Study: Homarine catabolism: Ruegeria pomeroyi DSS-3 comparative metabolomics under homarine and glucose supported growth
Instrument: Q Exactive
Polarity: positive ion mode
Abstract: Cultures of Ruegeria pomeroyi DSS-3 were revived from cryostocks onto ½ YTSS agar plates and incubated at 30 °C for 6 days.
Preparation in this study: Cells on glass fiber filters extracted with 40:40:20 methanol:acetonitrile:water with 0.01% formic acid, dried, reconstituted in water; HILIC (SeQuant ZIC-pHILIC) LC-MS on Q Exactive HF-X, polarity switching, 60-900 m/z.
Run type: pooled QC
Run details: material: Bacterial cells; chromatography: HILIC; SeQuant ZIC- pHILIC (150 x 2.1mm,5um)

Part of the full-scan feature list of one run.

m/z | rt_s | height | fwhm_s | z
343.1155 | 95 | 4.0e4 | 10 | -
192.1384 | 95 | 3.8e4 | 18 | -
528.2650 | 95 | 3.7e4 | 7 | -
276.1444 | 96 | 1.4e5 | 7 | -
310.2307 | 96 | 1.2e5 | 15 | -
234.1337 | 96 | 9.3e4 | 11 | -
460.3115 | 96 | 8.1e4 | 11 | -
428.2128 | 96 | 7.7e4 | 17 | -
123.0807 | 96 | 7.7e4 | 24 | -
461.2787 | 96 | 7.5e4 | 16 | -
211.1329 | 96 | 6.8e4 | 18 | -
227.1641 | 96 | 6.7e4 | 19 | -
106.0529 | 96 | 6.0e4 | 18 | -
119.0690 | 96 | 5.6e4 | 21 | -
315.0842 | 96 | 4.9e4 | 5 | -
370.2073 | 97 | 1.6e5 | 13 | -
346.2224 | 97 | 1.4e5 | 16 | -
312.1654 | 97 | 1.2e5 | 14 | -
305.1596 | 97 | 1.1e5 | 13 | -
207.1593 | 97 | 9.1e4 | 12 | -
368.1917 | 97 | 8.0e4 | 8 | -
95.0861 | 97 | 7.2e4 | 19 | -
386.2750 | 97 | 5.9e4 | 18 | -
107.0859 | 97 | 5.5e4 | 22 | -
153.0911 | 97 | 5.4e4 | 14 | -
241.1071 | 97 | 5.4e4 | 11 | -
564.3592 | 97 | 5.2e4 | 17 | -
458.2953 | 97 | 5.0e4 | 11 | -
253.1798 | 97 | 4.6e4 | 12 | -
208.1697 | 97 | 3.9e4 | 24 | -
222.1434 | 98 | 1.7e5 | 17 | -
180.1595 | 98 | 1.6e5 | 12 | -
211.0967 | 98 | 1.4e5 | 12 | -
115.0757 | 98 | 1.4e5 | 20 | -
342.2486 | 98 | 1.3e5 | 14 | -
259.1178 | 98 | 1.1e5 | 12 | -
520.3334 | 98 | 9.8e4 | 16 | -
416.2853 | 98 | 9.3e4 | 15 | -
416.2489 | 98 | 8.4e4 | 14 | -
229.0867 | 98 | 6.5e4 | 6 | -
214.1802 | 98 | 6.0e4 | 17 | -
224.1857 | 98 | 5.9e4 | 8 | -
400.2545 | 98 | 5.6e4 | 12 | -
237.1334 | 98 | 5.5e4 | 7 | -
242.1751 | 98 | 5.4e4 | 12 | -
169.0861 | 98 | 5.2e4 | 8 | -
252.1888 | 98 | 5.0e4 | 9 | -
216.1595 | 98 | 5.0e4 | 6 | -
136.0217 | 98 | 5.0e4 | 16 | -
396.1868 | 98 | 4.3e4 | 13 | -
304.1390 | 98 | 4.3e4 | 14 | -
263.1278 | 98 | 3.9e4 | 9 | -
179.1067 | 98 | 3.6e4 | 18 | -
105.0339 | 98 | 3.6e4 | 7 | -
340.1605 | 99 | 1.4e5 | 16 | -
222.1338 | 99 | 1.2e5 | 9 | -
205.1072 | 99 | 1.2e5 | 14 | -
231.1592 | 99 | 7.2e4 | 17 | -
350.1814 | 99 | 6.8e4 | 18 | -
384.2235 | 99 | 4.5e4 | 7 | -
327.1049 | 99 | 4.3e4 | 10 | -
214.1438 | 99 | 4.3e4 | 7 | -
170.1541 | 100 | 8.5e4 | 14 | -
107.0707 | 100 | 6.3e4 | 10 | -
270.3155 | 100 | 4.8e4 | 32 | -
250.1289 | 100 | 4.4e4 | 16 | -
229.1435 | 100 | 3.6e4 | 6 | -
149.0598 | 101 | 1.2e5 | 13 | -
144.1384 | 101 | 9.4e4 | 8 | -
191.1279 | 101 | 8.4e4 | 12 | -
209.1537 | 101 | 8.0e4 | 23 | -
372.2592 | 101 | 6.1e4 | 14 | -
316.1890 | 101 | 5.8e4 | 31 | -
208.1546 | 101 | 5.3e4 | 8 | -
197.1730 | 101 | 4.5e4 | 17 | -
357.1523 | 101 | 3.8e4 | 10 | -
133.1014 | 101 | 3.5e4 | 6 | -
62.9825 | 101 | 3.2e4 | 32 | -
368.2431 | 101 | 3.1e4 | 9 | -
183.1017 | 102 | 9.5e4 | 14 | -
398.2022 | 102 | 7.7e4 | 18 | -
221.1699 | 102 | 6.2e4 | 20 | -
604.2450 | 102 | 6.0e4 | 11 | -
356.2278 | 102 | 5.5e4 | 14 | -
73.0655 | 102 | 5.2e4 | 19 | -
177.1123 | 102 | 5.0e4 | 8 | -
233.1021 | 102 | 4.8e4 | 6 | -
357.1158 | 102 | 4.6e4 | 6 | -
221.1494 | 102 | 4.5e4 | 10 | -
299.1639 | 102 | 4.3e4 | 7 | -
477.3106 | 102 | 4.3e4 | 16 | -
282.1549 | 103 | 1.2e5 | 15 | -
280.1392 | 103 | 8.8e4 | 13 | -
402.2698 | 103 | 7.6e4 | 14 | -
169.1224 | 103 | 7.1e4 | 15 | -
254.1599 | 103 | 6.0e4 | 10 | -
165.0912 | 103 | 4.1e4 | 17 | -
95.0497 | 103 | 3.3e4 | 10 | -
238.1286 | 103 | 2.9e4 | 21 | -
282.1911 | 104 | 1.3e5 | 14 | -
372.2228 | 104 | 8.3e4 | 13 | -
123.1171 | 104 | 7.8e4 | 22 | -
340.1969 | 104 | 6.0e4 | 25 | -
317.1232 | 104 | 5.5e4 | 9 | -
264.1444 | 104 | 4.9e4 | 24 | -
148.1121 | 104 | 4.9e4 | 25 | -
225.1962 | 104 | 4.8e4 | 13 | -
356.1555 | 104 | 4.2e4 | 8 | -
288.2897 | 104 | 4.2e4 | 16 | -
424.1813 | 104 | 4.0e4 | 8 | -
328.2331 | 104 | 4.0e4 | 12 | -
186.1490 | 105 | 8.2e4 | 19 | -
358.2439 | 105 | 7.1e4 | 12 | -
184.0606 | 105 | 5.8e4 | 7 | -
326.1810 | 105 | 5.6e4 | 20 | -
247.1178 | 105 | 4.8e4 | 9 | -
125.0963 | 105 | 3.3e4 | 4 | -
305.1741 | 105 | 2.9e4 | 8 | -
168.1385 | 105 | 2.9e4 | 13 | -
198.1854 | 106 | 1.2e5 | 21 | -
149.1174 | 106 | 5.7e4 | 12 | -
245.1022 | 106 | 4.2e4 | 11 | -
269.0998 | 106 | 3.7e4 | 12 | -
218.1388 | 106 | 3.7e4 | 15 | -
252.1443 | 106 | 3.6e4 | 9 | -
137.0962 | 106 | 3.5e4 | 9 | -
302.1962 | 107 | 1.5e5 | 10 | -
383.1035 | 107 | 1.3e5 | 9 | -
354.1762 | 107 | 9.5e4 | 28 | -
140.1071 | 107 | 5.6e4 | 22 | -
117.0913 | 107 | 4.2e4 | 10 | -
314.2173 | 107 | 4.1e4 | 10 | -
260.1858 | 107 | 3.9e4 | 19 | -
216.1959 | 108 | 1.3e5 | 15 | -
268.1755 | 108 | 1.2e5 | 15 | -
328.1968 | 108 | 9.9e4 | 11 | -
210.1701 | 108 | 8.0e4 | 11 | -
212.1647 | 108 | 5.8e4 | 9 | -
194.1541 | 108 | 5.1e4 | 15 | -
150.0914 | 108 | 5.0e4 | 11 | -
155.1068 | 108 | 4.9e4 | 13 | -
182.1542 | 108 | 4.3e4 | 13 | -
196.1333 | 108 | 3.4e4 | 10 | -
223.1541 | 108 | 3.0e4 | 9 | -
203.0622 | 108 | 2.5e4 | 8 | -
316.1644 | 108 | 2.3e4 | 15 | -
172.1332 | 108 | 7.5e4 | 24 | -
286.1569 | 108 | 6.4e4 | 17 | -
394.1710 | 108 | 6.2e4 | 12 | -
180.1020 | 108 | 5.1e4 | 21 | -
310.1498 | 108 | 5.1e4 | 21 | -
136.0758 | 108 | 4.8e4 | 15 | -
359.1320 | 108 | 3.6e4 | 10 | -
162.0914 | 108 | 3.5e4 | 14 | -
351.2168 | 108 | 3.1e4 | 8 | -
196.0970 | 108 | 2.6e4 | 14 | -
211.1443 | 108 | 2.4e4 | 13 | -
154.1227 | 109 | 4.5e4 | 30 | -
158.0965 | 109 | 3.2e4 | 16 | -
88.1127 | 109 | 2.7e4 | 8 | -
135.1017 | 110 | 8.9e4 | 8 | -
134.0904 | 110 | 5.5e4 | 16 | -
165.1123 | 110 | 3.7e4 | 8 | -
680.4805 | 110 | 2.5e4 | 25 | -
246.2429 | 110 | 2.4e4 | 12 | -
162.1278 | 110 | 2.2e4 | 24 | -
108.0812 | 111 | 8.9e4 | 48 | -
171.1381 | 111 | 3.7e4 | 27 | -
128.0708 | 111 | 2.0e4 | 17 | -
207.0588 | 112 | 9.2e4 | 10 | -
117.0549 | 112 | 6.3e4 | 11 | -
329.1208 | 112 | 6.2e4 | 10 | -
268.1474 | 112 | 3.0e4 | 6 | -
226.9327 | 112 | 1.8e4 | 9 | -
146.1176 | 113 | 1.5e5 | 12 | -
191.0308 | 113 | 5.8e4 | 10 | -
160.1333 | 113 | 4.1e4 | 18 | -
144.0809 | 113 | 3.7e4 | 14 | -
308.1341 | 113 | 3.4e4 | 8 | -
134.0966 | 113 | 2.8e4 | 26 | -
315.1053 | 113 | 2.5e4 | 12 | -
165.1469 | 113 | 2.2e4 | 12 | -
127.0755 | 113 | 1.8e4 | 8 | -
380.1553 | 114 | 1.2e5 | 9 | -
289.1282 | 114 | 9.3e4 | 10 | -
356.1917 | 114 | 8.1e4 | 9 | -
324.1656 | 114 | 6.7e4 | 27 | -
158.1176 | 114 | 6.1e4 | 11 | -
152.1071 | 114 | 4.5e4 | 20 | -
345.1160 | 114 | 4.0e4 | 10 | -
128.9537 | 114 | 3.6e4 | 33 | -
142.0976 | 114 | 3.3e4 | 9 | -
159.1242 | 114 | 2.8e4 | 5 | -
371.3270 | 114 | 2.3e4 | 17 | -
84.0814 | 115 | 3.0e4 | 33 | -
298.1569 | 115 | 2.9e4 | 15 | -
125.0600 | 115 | 2.8e4 | 10 | -
493.3278 | 115 | 2.1e4 | 19 | -
195.0881 | 115 | 1.8e4 | 7 | -
197.1225 | 116 | 1.2e5 | 10 | -
283.1754 | 116 | 1.1e5 | 9 | -
233.1020 | 116 | 9.8e4 | 9 | -
168.1020 | 116 | 3.5e4 | 12 | -
225.1173 | 116 | 3.3e4 | 9 | -
182.1905 | 116 | 3.2e4 | 22 | -
209.1386 | 116 | 2.9e4 | 9 | -
126.0915 | 116 | 2.9e4 | 49 | -
344.2992 | 116 | 2.2e4 | 10 | -
273.0945 | 117 | 9.5e4 | 9 | -
148.1060 | 117 | 4.0e4 | 9 | -
125.0963 | 117 | 3.9e4 | 11 | -
179.1277 | 117 | 2.8e4 | 7 | -
143.1068 | 118 | 1.0e5 | 9 | -
193.1276 | 118 | 5.3e4 | 9 | -
236.1130 | 118 | 4.9e4 | 9 | -
268.1392 | 118 | 4.9e4 | 9 | -
130.0654 | 118 | 3.4e4 | 13 | -
537.1663 | 118 | 2.4e4 | 20 | -
169.0861 | 118 | 2.1e4 | 6 | -
95.0190 | 118 | 1.9e4 | 11 | -
167.1068 | 119 | 1.1e5 | 14 | -
326.2174 | 119 | 9.1e4 | 20 | -
344.1917 | 119 | 3.4e4 | 11 | -
85.0654 | 119 | 2.7e4 | 12 | -
152.0948 | 119 | 2.5e4 | 6 | -
226.2166 | 119 | 2.5e4 | 28 | -
112.1125 | 119 | 2.4e4 | 18 | -
147.0996 | 119 | 2.3e4 | 9 | -
95.0497 | 119 | 2.2e4 | 20 | -
343.1530 | 119 | 2.2e4 | 11 | -
201.0760 | 119 | 1.8e4 | 5 | -
448.2754 | 119 | 1.8e4 | 8 | -
610.1837 | 119 | 1.5e4 | 6 | -
192.1596 | 120 | 1.1e5 | 11 | -
248.2221 | 120 | 8.8e4 | 16 | -
198.1490 | 120 | 8.1e4 | 13 | -
185.1174 | 120 | 7.2e4 | 11 | -
225.1099 | 120 | 5.5e4 | 12 | -
194.0811 | 120 | 3.7e4 | 9 | -
216.1596 | 120 | 3.0e4 | 13 | -
338.1446 | 120 | 2.1e4 | 7 | -
200.1282 | 120 | 2.1e4 | 9 | -
139.1119 | 120 | 2.1e4 | 13 | -
84.0450 | 120 | 1.9e4 | 6 | -
424.3633 | 120 | 1.9e4 | 14 | -
256.1756 | 121 | 1.4e5 | 7 | -
116.1073 | 121 | 8.3e4 | 11 | -
199.0403 | 121 | 4.4e4 | 7 | -
128.1072 | 121 | 3.8e4 | 32 | -
150.0854 | 121 | 3.2e4 | 13 | -
134.0636 | 121 | 2.8e4 | 9 | -
396.3950 | 121 | 2.2e4 | 16 | -
277.1283 | 121 | 1.7e4 | 10 | -
400.8878 | 122 | 2.5e4 | 15 | -
306.1812 | 122 | 2.2e4 | 17 | -
311.2330 | 122 | 1.8e4 | 22 | -
383.2180 | 122 | 1.6e4 | 13 | -
226.1075 | 122 | 1.5e4 | 9 | -
342.1761 | 123 | 3.1e4 | 8 | -
220.1544 | 123 | 2.3e4 | 9 | -
101.0795 | 123 | 1.8e4 | 5 | -
148.0758 | 123 | 1.8e4 | 6 | -
229.1913 | 124 | 5.7e4 | 12 | -
174.1490 | 124 | 4.0e4 | 13 | -
111.0445 | 124 | 2.6e4 | 15 | -
61.0485 | 124 | 2.3e4 | 12 | -
383.3997 | 124 | 2.3e4 | 9 | -
211.0963 | 124 | 2.1e4 | 9 | -
152.1283 | 124 | 5.8e4 | 7 | -
96.0813 | 124 | 3.7e4 | 40 | -
226.1286 | 124 | 3.7e4 | 8 | -
296.1413 | 124 | 3.1e4 | 13 | -
313.2052 | 124 | 2.7e4 | 13 | -
387.1263 | 124 | 2.5e4 | 6 | -
117.0913 | 124 | 2.4e4 | 4 | -
445.1651 | 124 | 1.8e4 | 8 | -
140.0108 | 124 | 1.6e4 | 9 | -
343.2956 | 125 | 7.1e4 | 30 | -
195.0815 | 125 | 6.2e4 | 7 | -
135.1017 | 125 | 5.6e4 | 8 | -
157.0836 | 125 | 4.9e4 | 6 | -
382.1709 | 125 | 4.6e4 | 11 | -
117.1026 | 125 | 3.3e4 | 18 | -
335.1339 | 125 | 3.0e4 | 7 | -
244.2273 | 125 | 2.3e4 | 26 | -
189.1387 | 125 | 2.2e4 | 10 | -
187.0966 | 125 | 1.7e4 | 7 | -
148.0611 | 125 | 1.6e4 | 7 | -
159.0766 | 125 | 1.5e4 | 8 | -
164.0839 | 127 | 5.9e4 | 9 | -
176.1283 | 127 | 4.7e4 | 7 | -
341.0931 | 127 | 4.6e4 | 5 | -
290.1599 | 127 | 4.4e4 | 13 | -
238.1650 | 127 | 3.8e4 | 10 | -
247.1179 | 127 | 2.6e4 | 18 | -
538.1645 | 127 | 2.4e4 | 9 | -
263.1128 | 127 | 2.4e4 | 8 | -
392.2879 | 127 | 2.3e4 | 14 | -
184.0970 | 127 | 2.2e4 | 16 | -
214.1802 | 127 | 2.0e4 | 6 | -
164.1364 | 127 | 2.0e4 | 7 | -
289.0894 | 127 | 1.4e5 | 7 | -
267.1075 | 127 | 1.4e5 | 6 | -
312.1653 | 127 | 1.2e5 | 7 | -
174.1126 | 127 | 6.5e4 | 8 | -
240.1807 | 127 | 5.6e4 | 7 | -
107.0707 | 127 | 4.1e4 | 16 | -
358.2071 | 127 | 3.4e4 | 7 | -
165.1123 | 127 | 2.5e4 | 7 | -
76.0764 | 127 | 1.9e4 | 15 | -
166.0807 | 127 | 1.7e4 | 7 | -
139.0755 | 127 | 1.6e4 | 10 | -
209.1223 | 128 | 1.6e5 | 8 | -
155.1179 | 128 | 7.2e4 | 9 | -
124.0759 | 128 | 6.6e4 | 13 | -
315.1578 | 128 | 4.7e4 | 6 | -
232.1544 | 128 | 2.7e4 | 13 | -
139.0949 | 128 | 2.3e4 | 6 | -
305.0634 | 128 | 2.2e4 | 4 | -
182.1390 | 128 | 1.8e4 | 6 | -
262.1243 | 128 | 1.7e4 | 11 | -
181.1274 | 129 | 7.7e4 | 8 | -
229.1547 | 129 | 4.0e4 | 12 | -
169.0861 | 129 | 4.0e4 | 7 | -
277.0951 | 129 | 3.2e4 | 21 | -
302.1475 | 129 | 2.0e4 | 10 | -
211.1078 | 129 | 1.9e4 | 7 | -
141.0910 | 129 | 1.7e4 | 4 | -
285.1305 | 129 | 1.7e4 | 6 | -
300.1652 | 130 | 1.3e5 | 7 | -
283.1388 | 130 | 6.2e4 | 7 | -
235.0992 | 130 | 2.5e4 | 4 | -
244.1908 | 130 | 1.9e4 | 9 | -
298.1494 | 131 | 1.2e5 | 6 | -
281.1230 | 131 | 5.1e4 | 6 | -
199.1694 | 131 | 2.0e4 | 12 | -
213.1173 | 132 | 1.4e5 | 6 | -
191.0918 | 132 | 1.1e5 | 6 | -
227.1754 | 132 | 7.0e4 | 6 | -
217.1072 | 132 | 6.5e4 | 6 | -
181.0261 | 132 | 5.3e4 | 5 | -
105.0451 | 132 | 5.1e4 | 23 | -
129.1025 | 132 | 4.9e4 | 8 | -
133.0762 | 132 | 4.7e4 | 9 | -
229.0473 | 132 | 4.2e4 | 4 | -
236.1495 | 132 | 3.3e4 | 4 | -
646.2918 | 132 | 2.6e4 | 5 | -
371.3268 | 132 | 1.8e4 | 7 | -
126.0552 | 133 | 1.6e5 | 6 | -
229.0709 | 133 | 8.8e4 | 5 | -
316.1969 | 133 | 7.7e4 | 6 | -
286.1497 | 133 | 7.3e4 | 6 | -
328.1618 | 133 | 7.1e4 | 5 | -
166.0864 | 133 | 7.0e4 | 6 | -
203.1391 | 133 | 7.0e4 | 9 | -
279.1341 | 133 | 6.9e4 | 5 | -
268.1391 | 133 | 6.5e4 | 4 | -
250.1290 | 133 | 6.3e4 | 7 | -
326.1447 | 133 | 5.9e4 | 4 | -
228.0979 | 133 | 5.8e4 | 6 | -
155.1067 | 133 | 5.7e4 | 6 | -
134.0902 | 133 | 5.7e4 | 9 | -
156.1020 | 133 | 5.5e4 | 34 | -
136.1000 | 133 | 4.8e4 | 8 | -
299.1629 | 133 | 4.7e4 | 8 | -
155.0703 | 133 | 3.9e4 | 4 | -
244.2637 | 133 | 3.6e4 | 20 | -
144.1020 | 133 | 3.5e4 | 18 | -
165.1388 | 133 | 3.3e4 | 17 | -
200.1283 | 133 | 2.9e4 | 6 | -
182.0814 | 133 | 2.7e4 | 4 | -
214.1439 | 133 | 2.5e4 | 19 | -
235.1180 | 133 | 2.5e4 | 4 | -
113.0600 | 133 | 2.4e4 | 7 | -
198.0527 | 133 | 2.3e4 | 5 | -
243.0872 | 133 | 2.0e4 | 7 | -
302.1963 | 133 | 1.9e4 | 8 | -
225.1232 | 133 | 1.6e4 | 12 | -
192.0958 | 134 | 1.7e5 | 5 | -
872.3334 | 134 | 1.5e5 | 7 | 1
172.0968 | 134 | 1.5e5 | 5 | -
188.1282 | 134 | 1.4e5 | 4 | -
90.0555 | 134 | 1.2e5 | 6 | -
138.0550 | 134 | 1.2e5 | 4 | -
142.1227 | 134 | 1.2e5 | 6 | -
245.0633 | 134 | 1.1e5 | 4 | -
450.2489 | 134 | 1.1e5 | 5 | -
269.0632 | 134 | 1.1e5 | 4 | -
152.0707 | 134 | 1.0e5 | 5 | -
359.2428 | 134 | 9.0e4 | 6 | 1
292.1390 | 134 | 8.4e4 | 4 | -
189.1235 | 134 | 8.4e4 | 5 | -
186.1126 | 134 | 8.2e4 | 6 | -
313.1775 | 134 | 7.1e4 | 6 | -
874.3481 | 134 | 6.2e4 | 7 | -
219.1230 | 134 | 6.0e4 | 5 | -
290.1220 | 134 | 5.7e4 | 3 | -
233.1497 | 134 | 5.5e4 | 4 | -
193.1022 | 134 | 5.4e4 | 4 | -
417.2482 | 134 | 5.1e4 | 5 | -
